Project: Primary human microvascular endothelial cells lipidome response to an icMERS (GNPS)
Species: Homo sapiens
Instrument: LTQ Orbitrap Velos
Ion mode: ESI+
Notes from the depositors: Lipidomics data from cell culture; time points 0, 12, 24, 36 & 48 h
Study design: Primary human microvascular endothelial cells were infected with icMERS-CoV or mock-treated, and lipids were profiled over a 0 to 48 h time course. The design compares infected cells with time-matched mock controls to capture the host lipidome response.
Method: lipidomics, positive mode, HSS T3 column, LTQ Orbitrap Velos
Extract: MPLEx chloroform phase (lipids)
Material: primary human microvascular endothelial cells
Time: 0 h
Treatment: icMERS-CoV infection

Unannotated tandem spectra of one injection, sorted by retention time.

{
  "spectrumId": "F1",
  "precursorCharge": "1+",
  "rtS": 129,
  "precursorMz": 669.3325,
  "m_z": [277.236, 295.354, 340.033, 409.651, 431.903, 496.770, 511.219, 555.371, 563.354, 595.282, 649.957, 651.231, 652.243],
  "intensity": [79, 534, 161, 66, 31, 31, 36, 42, 46, 33, 51, 86, 999]
}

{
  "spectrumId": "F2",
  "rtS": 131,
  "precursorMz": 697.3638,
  "m_z": [137.178, 304.279, 323.247, 324.000, 339.155, 340.038, 352.168, 377.274, 379.330, 439.425, 512.379, 531.090, 539.396, 567.217, 572.963, 582.501, 601.392, 639.374, 663.543, 666.557, 679.558, 680.420],
  "intensity": [54, 104, 793, 63, 76, 318, 57, 49, 47, 50, 153, 44, 52, 108, 52, 47, 105, 85, 60, 90, 411, 999]
}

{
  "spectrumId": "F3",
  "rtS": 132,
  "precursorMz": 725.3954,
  "m_z": [164.046, 206.218, 235.248, 332.963, 340.105, 351.316, 379.299, 424.315, 431.097, 452.305, 540.474, 554.127, 580.530, 581.324, 595.423, 641.001, 681.412, 690.231, 697.690, 707.196, 708.236, 715.924],
  "intensity": [87, 56, 132, 55, 127, 999, 80, 58, 89, 74, 142, 61, 116, 63, 110, 54, 68, 56, 144, 240, 546, 78]
}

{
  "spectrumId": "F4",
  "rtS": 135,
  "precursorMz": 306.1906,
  "m_z": [115.090, 137.159, 183.047, 191.180, 193.084, 194.151, 201.165, 223.238, 224.172, 235.050, 243.094, 244.996, 250.215, 259.002, 261.258, 262.227, 262.874, 263.861, 271.028, 278.259, 288.144, 289.166],
  "intensity": [99, 133, 55, 74, 54, 81, 87, 57, 77, 38, 195, 51, 97, 38, 46, 42, 42, 107, 236, 50, 371, 999]
}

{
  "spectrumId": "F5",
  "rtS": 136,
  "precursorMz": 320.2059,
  "m_z": [97.112, 99.115, 115.110, 131.122, 149.135, 157.178, 159.127, 169.195, 179.172, 185.152, 221.194, 240.941, 245.141, 253.223, 257.056, 260.147, 261.097, 275.256, 278.915, 285.149, 302.225, 303.217],
  "intensity": [142, 112, 48, 49, 64, 155, 100, 60, 82, 76, 48, 63, 84, 56, 250, 89, 70, 331, 92, 170, 226, 999]
}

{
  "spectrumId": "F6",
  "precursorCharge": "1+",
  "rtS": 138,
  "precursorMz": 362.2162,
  "m_z": [99.131, 111.150, 113.088, 115.079, 141.154, 157.119, 179.211, 181.219, 232.244, 251.094, 251.963, 258.212, 281.099, 295.229, 299.113, 303.071, 306.309, 317.187, 318.183, 327.220, 344.085, 345.227],
  "intensity": [223, 60, 219, 148, 58, 183, 58, 60, 237, 63, 62, 63, 84, 95, 277, 133, 115, 427, 81, 126, 411, 999]
}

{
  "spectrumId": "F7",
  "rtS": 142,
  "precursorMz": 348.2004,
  "m_z": [99.075, 115.092, 125.068, 137.161, 139.167, 149.168, 165.044, 185.185, 192.995, 238.989, 242.202, 245.174, 261.326, 267.295, 274.196, 281.044, 291.188, 303.185, 313.337, 315.981, 330.347, 331.264],
  "intensity": [108, 82, 51, 146, 97, 44, 124, 96, 49, 48, 55, 172, 86, 246, 129, 96, 47, 521, 218, 73, 999, 943]
}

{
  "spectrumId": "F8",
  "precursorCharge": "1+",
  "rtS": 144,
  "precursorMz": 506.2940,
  "m_z": [115.093, 131.091, 143.138, 155.048, 157.093, 179.216, 181.199, 241.123, 276.048, 376.365, 409.357, 421.035, 425.383, 432.372, 443.363, 447.274, 449.500, 461.311, 463.336, 471.200, 488.532, 489.329],
  "intensity": [98, 115, 115, 123, 153, 125, 169, 114, 103, 444, 159, 109, 122, 160, 523, 107, 143, 704, 126, 440, 999, 294]
}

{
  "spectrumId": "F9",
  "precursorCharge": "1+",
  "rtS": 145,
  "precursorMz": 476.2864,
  "m_z": [99.100, 137.110, 167.174, 169.067, 181.049, 217.123, 232.144, 283.222, 343.282, 346.329, 371.333, 373.184, 395.227, 402.443, 413.171, 416.052, 417.967, 423.401, 431.283, 441.295, 458.113, 459.312],
  "intensity": [84, 83, 131, 130, 89, 93, 135, 96, 113, 329, 93, 84, 310, 110, 441, 280, 98, 99, 371, 281, 414, 999]
}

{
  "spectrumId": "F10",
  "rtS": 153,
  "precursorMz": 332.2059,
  "m_z": [99.018, 127.104, 138.158, 141.169, 157.060, 169.197, 172.151, 181.133, 185.181, 211.168, 256.043, 269.143, 287.048, 297.163, 304.172, 314.198, 315.208, 316.195],
  "intensity": [56, 91, 36, 49, 52, 51, 32, 42, 77, 53, 38, 299, 351, 119, 52, 112, 999, 99]
}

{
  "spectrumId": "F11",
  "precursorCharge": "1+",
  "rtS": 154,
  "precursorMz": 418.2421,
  "m_z": [97.092, 99.096, 101.111, 109.122, 113.104, 157.116, 169.205, 235.194, 255.148, 288.222, 295.268, 320.177, 337.137, 355.203, 358.288, 372.102, 373.293, 374.906, 383.299, 400.428, 401.212, 402.018],
  "intensity": [90, 164, 141, 101, 84, 142, 111, 106, 225, 177, 140, 182, 326, 999, 231, 89, 551, 225, 368, 726, 972, 95]
}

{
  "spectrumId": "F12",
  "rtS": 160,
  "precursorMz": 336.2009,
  "m_z": [113.127, 123.103, 138.118, 162.057, 164.155, 165.186, 169.146, 171.090, 222.172, 237.933, 244.832, 252.085, 261.090, 273.252, 291.101, 300.322, 301.350, 302.839, 308.270, 318.288, 319.168, 327.812],
  "intensity": [137, 324, 96, 145, 108, 145, 256, 152, 94, 116, 150, 93, 168, 463, 469, 115, 355, 213, 125, 999, 516, 129]
}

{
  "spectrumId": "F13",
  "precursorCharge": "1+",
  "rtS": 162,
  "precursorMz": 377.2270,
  "m_z": [276.233, 279.111, 287.244, 298.258, 302.308, 313.258, 314.131, 317.203, 322.236, 331.251, 332.232, 341.404, 342.283, 343.404, 345.167, 346.000, 349.218, 359.167, 360.123, 361.324, 368.117, 368.957],
  "intensity": [172, 71, 83, 142, 74, 85, 136, 253, 90, 357, 318, 110, 92, 83, 82, 82, 101, 999, 759, 106, 403, 779]
}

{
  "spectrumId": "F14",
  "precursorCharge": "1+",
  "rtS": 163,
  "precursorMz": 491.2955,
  "m_z": [123.131, 125.138, 265.140, 362.217, 373.760, 376.217, 395.295, 415.024, 429.339, 430.450, 432.274, 446.428, 447.377, 448.382, 456.485, 457.346, 460.487, 474.494, 475.288, 483.294, 484.041, 484.825],
  "intensity": [72, 35, 34, 82, 35, 37, 33, 48, 112, 64, 106, 69, 126, 44, 64, 105, 76, 927, 718, 127, 999, 37]
}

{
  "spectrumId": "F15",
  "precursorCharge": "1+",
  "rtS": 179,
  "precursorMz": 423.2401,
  "m_z": [123.116, 137.064, 199.008, 311.039, 321.267, 323.196, 335.169, 359.250, 363.387, 366.172, 367.183, 377.295, 381.328, 387.356, 391.137, 395.313, 405.249, 406.266, 415.317],
  "intensity": [50, 32, 41, 57, 58, 39, 36, 32, 33, 30, 91, 120, 31, 131, 30, 58, 999, 206, 85]
}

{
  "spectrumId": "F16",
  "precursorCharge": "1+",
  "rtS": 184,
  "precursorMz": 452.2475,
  "m_z": [97.077, 99.047, 101.115, 111.137, 113.023, 123.156, 157.009, 227.221, 258.267, 322.218, 396.103, 401.111, 406.303, 407.390, 417.263, 434.298, 435.360, 443.724],
  "intensity": [82, 87, 30, 55, 126, 58, 41, 37, 31, 38, 46, 37, 32, 114, 64, 303, 999, 213]
}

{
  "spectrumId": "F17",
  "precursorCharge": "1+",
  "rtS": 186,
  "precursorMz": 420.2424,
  "m_z": [99.049, 157.045, 363.152, 364.161, 385.183, 402.354, 403.196],
  "intensity": [48, 45, 208, 999, 44, 66, 123]
}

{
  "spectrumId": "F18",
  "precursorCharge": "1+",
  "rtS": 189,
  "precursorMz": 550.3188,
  "m_z": [123.095, 141.000, 155.127, 157.084, 169.025, 181.171, 215.096, 362.274, 377.254, 420.280, 475.312, 483.366, 487.362, 497.245, 499.296, 505.368, 514.244, 515.282, 519.998, 532.253, 533.172, 541.781],
  "intensity": [153, 62, 68, 92, 82, 53, 90, 64, 97, 317, 65, 53, 60, 60, 103, 113, 94, 349, 59, 370, 999, 317]
}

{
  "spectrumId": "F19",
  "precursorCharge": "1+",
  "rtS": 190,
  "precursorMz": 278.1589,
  "m_z": [97.135, 122.101, 123.099, 125.064, 135.112, 139.116, 143.092, 151.140, 156.968, 169.088, 179.208, 187.174, 201.136, 203.192, 204.238, 215.172, 232.175, 233.295, 235.290, 243.174, 260.135, 261.201],
  "intensity": [69, 70, 35, 124, 36, 35, 106, 71, 65, 57, 95, 59, 67, 43, 256, 162, 91, 36, 35, 545, 999, 414]
}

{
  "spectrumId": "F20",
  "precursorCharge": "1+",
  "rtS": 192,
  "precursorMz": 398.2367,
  "m_z": [97.066, 99.085, 111.112, 123.115, 141.184, 160.149, 295.172, 296.277, 297.974, 329.262, 335.375, 338.254, 352.212, 353.287, 355.240, 362.245, 363.222, 366.237, 380.261, 381.242, 389.660, 390.350],
  "intensity": [87, 59, 52, 53, 60, 263, 153, 52, 44, 194, 111, 46, 77, 305, 63, 119, 684, 48, 999, 988, 271, 384]
}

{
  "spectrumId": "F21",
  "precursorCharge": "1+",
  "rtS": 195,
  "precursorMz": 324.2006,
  "m_z": [123.138, 169.126, 220.941, 226.081, 264.173, 265.100, 266.197, 278.289, 279.176, 288.232, 289.145, 292.134, 296.304, 306.191, 307.222, 316.172],
  "intensity": [34, 31, 37, 54, 30, 80, 39, 95, 152, 103, 314, 43, 117, 999, 303, 146]
}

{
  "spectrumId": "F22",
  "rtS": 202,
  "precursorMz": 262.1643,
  "m_z": [113.090, 127.126, 185.134, 217.161, 227.097, 244.218, 245.150],
  "intensity": [35, 57, 54, 999, 199, 123, 241]
}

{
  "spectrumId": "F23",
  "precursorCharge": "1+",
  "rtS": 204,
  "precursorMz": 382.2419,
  "m_z": [97.106, 99.113, 115.112, 119.103, 123.106, 141.140, 219.079, 241.235, 263.246, 285.294, 319.295, 322.253, 327.152, 337.327, 338.376, 346.321, 347.298, 350.234, 360.285, 364.277, 365.224],
  "intensity": [44, 51, 55, 47, 67, 52, 33, 81, 37, 39, 32, 37, 32, 105, 59, 111, 73, 108, 42, 999, 331]
}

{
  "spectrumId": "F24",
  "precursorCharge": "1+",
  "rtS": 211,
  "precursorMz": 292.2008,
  "m_z": [101.131, 109.137, 113.081, 115.129, 123.167, 131.119, 145.079, 149.079, 164.112, 169.175, 207.133, 209.093, 210.097, 219.207, 246.248, 247.932, 257.094, 260.236, 262.106, 274.209, 275.121, 292.197],
  "intensity": [10, 7, 7, 15, 7, 100, 13, 7, 8, 24, 7, 194, 43, 15, 8, 7, 24, 7, 63, 119, 171, 999]
}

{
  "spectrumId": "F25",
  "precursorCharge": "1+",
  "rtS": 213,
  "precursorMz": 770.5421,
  "m_z": [393.324, 394.330, 395.274, 703.583, 712.032, 717.433, 735.598, 738.238, 740.512, 752.591, 753.584],
  "intensity": [49, 95, 80, 47, 31, 52, 188, 80, 54, 292, 999]
}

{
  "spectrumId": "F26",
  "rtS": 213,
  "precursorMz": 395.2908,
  "m_z": [149.060, 155.146, 204.222, 229.219, 276.721, 290.718, 293.081, 309.196, 310.202, 311.201, 378.264, 395.288],
  "intensity": [59, 62, 54, 55, 55, 61, 56, 75, 87, 146, 999, 186]
}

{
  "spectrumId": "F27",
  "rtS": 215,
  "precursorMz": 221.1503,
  "m_z": [99.058, 123.088, 125.114, 133.094, 137.089, 149.032, 151.157, 163.177, 165.153, 175.105, 179.129, 193.150, 203.118],
  "intensity": [999, 46, 42, 85, 34, 160, 88, 130, 64, 111, 115, 73, 880]
}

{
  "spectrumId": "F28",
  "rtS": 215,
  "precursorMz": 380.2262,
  "m_z": [112.917, 112.947, 129.975, 296.160],
  "intensity": [81, 93, 81, 999]
}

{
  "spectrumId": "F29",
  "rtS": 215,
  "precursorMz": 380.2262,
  "m_z": [97.125, 115.153, 123.142, 141.123, 278.229, 296.233, 334.211, 336.384, 344.251, 345.380, 348.408, 352.328, 362.249, 363.265, 371.218, 371.881],
  "intensity": [38, 31, 77, 59, 67, 421, 38, 41, 62, 71, 50, 56, 999, 260, 56, 44]
}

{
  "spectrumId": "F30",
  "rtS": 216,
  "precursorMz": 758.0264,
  "m_z": [184.124, 199.103, 339.957, 383.286, 449.213, 459.417, 646.561, 683.814, 705.449, 709.058, 721.617, 722.728, 723.496, 724.625, 725.679, 726.489, 727.486, 728.599, 739.744, 740.752, 741.632, 749.221],
  "intensity": [332, 56, 999, 56, 54, 54, 140, 76, 70, 49, 79, 85, 276, 98, 57, 91, 106, 48, 244, 684, 478, 298]
}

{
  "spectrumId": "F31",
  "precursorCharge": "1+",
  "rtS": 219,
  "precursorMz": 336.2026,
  "m_z": [123.085, 252.151, 292.298, 301.232, 308.156, 318.240, 319.246],
  "intensity": [36, 262, 32, 31, 73, 999, 87]
}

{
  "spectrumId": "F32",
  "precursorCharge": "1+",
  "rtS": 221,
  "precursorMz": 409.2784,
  "m_z": [123.112, 292.335, 293.203, 308.249, 309.262, 333.301, 351.302, 361.407, 363.405, 373.404, 377.035, 391.305, 392.264, 400.741],
  "intensity": [31, 86, 209, 50, 104, 94, 50, 36, 58, 56, 40, 638, 999, 32]
}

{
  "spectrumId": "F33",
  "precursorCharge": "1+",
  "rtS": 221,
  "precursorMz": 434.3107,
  "m_z": [97.061, 99.028, 111.111, 113.145, 115.061, 123.152, 137.140, 225.136, 337.790, 350.269, 376.202, 383.228, 388.230, 389.150, 398.268, 399.190, 402.227, 404.096, 412.750, 416.201, 417.234, 426.059],
  "intensity": [50, 44, 42, 52, 36, 73, 37, 40, 46, 71, 263, 48, 48, 67, 40, 185, 53, 38, 76, 648, 999, 168]
}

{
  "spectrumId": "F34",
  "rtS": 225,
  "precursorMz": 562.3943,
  "m_z": [171.174, 187.141, 376.272, 392.318, 545.362],
  "intensity": [999, 439, 332, 64, 74]
}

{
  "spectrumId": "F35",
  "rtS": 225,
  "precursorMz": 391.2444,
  "m_z": [289.164, 306.237, 307.213, 373.290, 391.245],
  "intensity": [999, 140, 183, 90, 192]
}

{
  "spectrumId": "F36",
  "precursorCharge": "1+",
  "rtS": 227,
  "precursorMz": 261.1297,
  "m_z": [139.052, 149.018, 161.180, 173.187, 177.111, 187.195, 189.179, 191.194, 198.243, 201.148, 203.206, 205.171, 215.086, 217.173, 219.220, 225.213, 226.184, 229.287, 231.177, 233.212, 243.179, 244.125],
  "intensity": [143, 201, 97, 49, 67, 61, 43, 37, 45, 194, 182, 157, 456, 53, 101, 51, 45, 100, 44, 209, 999, 214]
}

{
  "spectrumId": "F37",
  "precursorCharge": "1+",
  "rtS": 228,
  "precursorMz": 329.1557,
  "m_z": [95.114, 123.124, 137.042, 138.109, 139.035, 181.141, 183.022, 195.112, 197.099, 211.180, 237.175, 239.162, 247.030, 250.995, 252.967, 255.126, 269.206, 271.145, 311.189],
  "intensity": [32, 112, 257, 38, 83, 165, 263, 208, 659, 68, 44, 64, 72, 147, 288, 999, 172, 33, 105]
}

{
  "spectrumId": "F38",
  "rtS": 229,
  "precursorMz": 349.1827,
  "m_z": [123.160, 193.087, 221.169, 223.140, 233.116, 235.106, 247.151, 249.141, 261.171, 265.301, 267.095, 273.055, 275.281, 277.233, 289.195, 291.212, 303.301, 305.248, 313.344, 317.224, 331.254, 332.299],
  "intensity": [66, 117, 75, 67, 65, 130, 59, 281, 251, 70, 140, 73, 112, 65, 402, 999, 206, 72, 88, 62, 658, 54]
}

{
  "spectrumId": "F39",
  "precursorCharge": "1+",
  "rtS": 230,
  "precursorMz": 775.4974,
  "m_z": [398.240, 399.244, 400.246],
  "intensity": [593, 999, 594]
}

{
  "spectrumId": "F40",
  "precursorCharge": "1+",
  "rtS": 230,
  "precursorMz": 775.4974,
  "m_z": [398.343, 399.267, 400.188],
  "intensity": [630, 999, 579]
}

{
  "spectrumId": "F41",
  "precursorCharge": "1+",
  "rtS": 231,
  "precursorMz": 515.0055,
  "m_z": [104.992, 186.995, 268.998],
  "intensity": [321, 999, 499]
}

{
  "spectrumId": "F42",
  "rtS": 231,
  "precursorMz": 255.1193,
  "m_z": [123.048, 137.025, 138.069, 172.944, 181.052, 183.078, 186.976, 195.125, 197.177, 209.237, 219.205, 223.213, 237.171, 238.117],
  "intensity": [525, 358, 100, 52, 999, 35, 120, 155, 120, 62, 56, 70, 383, 40]
}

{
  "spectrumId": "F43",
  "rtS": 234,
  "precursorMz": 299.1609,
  "m_z": [122.992, 135.070, 137.130, 138.139, 139.117, 155.071, 167.123, 181.147, 183.107, 197.078, 211.087, 217.057, 225.221, 239.205, 241.178, 243.166, 253.109, 255.143, 267.197, 271.175, 281.198, 282.326],
  "intensity": [144, 553, 87, 75, 167, 70, 639, 180, 153, 141, 286, 999, 482, 391, 118, 141, 101, 132, 232, 138, 787, 88]
}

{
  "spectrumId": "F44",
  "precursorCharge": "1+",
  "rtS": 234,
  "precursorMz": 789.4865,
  "m_z": [398.240, 414.235],
  "intensity": [999, 559]
}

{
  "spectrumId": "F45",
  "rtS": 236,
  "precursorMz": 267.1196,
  "m_z": [121.128, 123.085, 136.116, 139.077, 151.150, 153.036, 167.074, 169.107, 179.107, 181.062, 185.042, 191.183, 193.079, 195.118, 197.173, 207.159, 209.085, 211.050, 221.129, 231.173, 235.200, 249.140],
  "intensity": [53, 151, 66, 80, 68, 193, 82, 136, 418, 72, 122, 57, 596, 57, 527, 231, 766, 61, 198, 207, 101, 999]
}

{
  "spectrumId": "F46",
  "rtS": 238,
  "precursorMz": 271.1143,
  "m_z": [113.022, 123.102, 125.089, 137.022, 138.075, 139.111, 169.212, 171.108, 181.121, 183.128, 189.136, 195.075, 197.022, 197.984, 211.162, 213.225, 215.047, 235.252, 239.241, 243.288, 253.161, 254.251],
  "intensity": [87, 164, 102, 222, 98, 454, 68, 70, 130, 278, 107, 51, 999, 69, 245, 50, 57, 131, 92, 56, 423, 174]
}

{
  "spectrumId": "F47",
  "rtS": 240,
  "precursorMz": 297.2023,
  "m_z": [165.149, 179.102, 181.117, 195.118, 196.117, 227.157, 237.156, 265.205, 279.213],
  "intensity": [31, 42, 35, 179, 93, 999, 31, 40, 196]
}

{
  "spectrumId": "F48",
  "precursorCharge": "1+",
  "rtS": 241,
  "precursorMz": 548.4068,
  "m_z": [171.192, 172.166, 173.159, 376.300, 377.297, 531.383],
  "intensity": [999, 756, 643, 117, 175, 72]
}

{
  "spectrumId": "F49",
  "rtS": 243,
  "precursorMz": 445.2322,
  "m_z": [171.180, 181.176, 183.096, 195.198, 197.152, 237.238, 239.152, 253.191, 255.189, 311.120, 313.194, 329.282, 371.195, 385.270, 413.350, 414.033, 415.115, 427.227, 428.355, 429.160, 435.886, 436.844],
  "intensity": [184, 265, 96, 464, 114, 123, 152, 524, 370, 205, 664, 105, 709, 664, 246, 91, 140, 561, 459, 999, 138, 391]
}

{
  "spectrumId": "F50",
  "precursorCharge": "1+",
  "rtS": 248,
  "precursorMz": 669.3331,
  "m_z": [295.263, 339.977, 650.785, 652.202],
  "intensity": [698, 253, 91, 999]
}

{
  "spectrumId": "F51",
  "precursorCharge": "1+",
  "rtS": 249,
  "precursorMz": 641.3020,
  "m_z": [249.282, 267.227, 340.042, 622.420, 623.257, 624.271, 624.892, 632.652, 633.430],
  "intensity": [79, 618, 237, 48, 153, 999, 37, 62, 47]
}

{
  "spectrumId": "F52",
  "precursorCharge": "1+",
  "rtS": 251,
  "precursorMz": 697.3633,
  "m_z": [323.324, 340.015, 677.984, 679.358, 680.375],
  "intensity": [939, 343, 53, 236, 999]
}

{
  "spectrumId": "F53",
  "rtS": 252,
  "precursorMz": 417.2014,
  "m_z": [164.941, 183.230, 211.081, 249.180, 284.869, 286.136, 298.999, 312.817, 319.258, 329.308, 331.942, 333.182, 355.365, 361.370, 369.299, 372.330, 372.976, 385.204, 389.346, 399.200, 400.242, 400.987],
  "intensity": [111, 91, 153, 90, 241, 153, 201, 140, 122, 218, 115, 86, 100, 320, 105, 96, 119, 89, 190, 999, 340, 140]
}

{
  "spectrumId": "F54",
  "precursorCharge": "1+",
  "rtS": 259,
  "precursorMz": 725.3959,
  "m_z": [277.260, 340.004, 350.825, 543.777, 680.724, 686.289, 708.359],
  "intensity": [32, 176, 91, 33, 40, 33, 999]
}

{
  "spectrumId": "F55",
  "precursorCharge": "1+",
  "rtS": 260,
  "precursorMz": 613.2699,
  "m_z": [105.883, 135.063, 136.014, 137.135, 160.905, 203.171, 214.017, 264.269, 443.866, 449.733, 462.859],
  "intensity": [332, 397, 345, 332, 407, 317, 331, 999, 336, 379, 357]
}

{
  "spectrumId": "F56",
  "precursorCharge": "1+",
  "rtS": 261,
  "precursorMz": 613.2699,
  "m_z": [237.103, 239.284, 264.306, 340.090, 356.168, 358.138, 477.236, 486.180, 514.368, 515.446, 523.036, 569.364, 576.789, 578.539, 579.737, 583.363, 595.529, 596.318, 597.064, 601.859, 604.819, 605.538],
  "intensity": [52, 341, 44, 82, 118, 66, 47, 50, 44, 54, 64, 48, 48, 59, 53, 149, 505, 999, 57, 47, 533, 36]
}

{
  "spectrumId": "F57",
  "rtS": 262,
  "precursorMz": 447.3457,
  "m_z": [85.111, 141.069, 149.058, 221.148, 289.093, 307.223, 331.248, 348.117, 387.353, 389.327, 391.244, 401.283, 412.367, 415.262, 416.340, 417.259, 418.188, 429.290, 430.273, 431.203, 438.518, 439.379],
  "intensity": [170, 919, 52, 58, 999, 265, 54, 57, 73, 66, 50, 67, 77, 79, 94, 280, 68, 547, 728, 125, 310, 285]
}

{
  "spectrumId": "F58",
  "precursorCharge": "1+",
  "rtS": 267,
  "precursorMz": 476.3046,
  "m_z": [100.112, 101.115, 376.259, 377.262],
  "intensity": [942, 167, 729, 999]
}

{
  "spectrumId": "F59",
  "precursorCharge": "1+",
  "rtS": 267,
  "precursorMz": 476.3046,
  "m_z": [376.291, 377.228, 459.233],
  "intensity": [999, 594, 640]
}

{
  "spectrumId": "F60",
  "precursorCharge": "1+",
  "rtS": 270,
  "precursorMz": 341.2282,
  "m_z": [195.131, 271.165, 277.189, 309.229],
  "intensity": [373, 999, 100, 43]
}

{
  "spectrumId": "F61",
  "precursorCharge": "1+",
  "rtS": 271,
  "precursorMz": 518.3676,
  "m_z": [143.083, 501.304, 509.861],
  "intensity": [999, 120, 46]
}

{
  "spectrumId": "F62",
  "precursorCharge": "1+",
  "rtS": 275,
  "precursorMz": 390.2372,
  "m_z": [223.127, 306.201, 307.165, 362.307, 381.751],
  "intensity": [39, 999, 159, 49, 32]
}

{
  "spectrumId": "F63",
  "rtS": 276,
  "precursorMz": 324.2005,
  "m_z": [138.131, 152.162, 165.175, 173.214, 193.052, 209.113, 210.264, 211.182, 239.185, 240.175, 249.255, 253.247, 254.319, 255.158, 264.120, 265.182, 266.259, 267.250, 279.204, 289.200, 306.263, 307.187],
  "intensity": [97, 320, 112, 270, 177, 170, 105, 330, 155, 234, 94, 104, 125, 999, 126, 111, 103, 200, 294, 266, 803, 599]
}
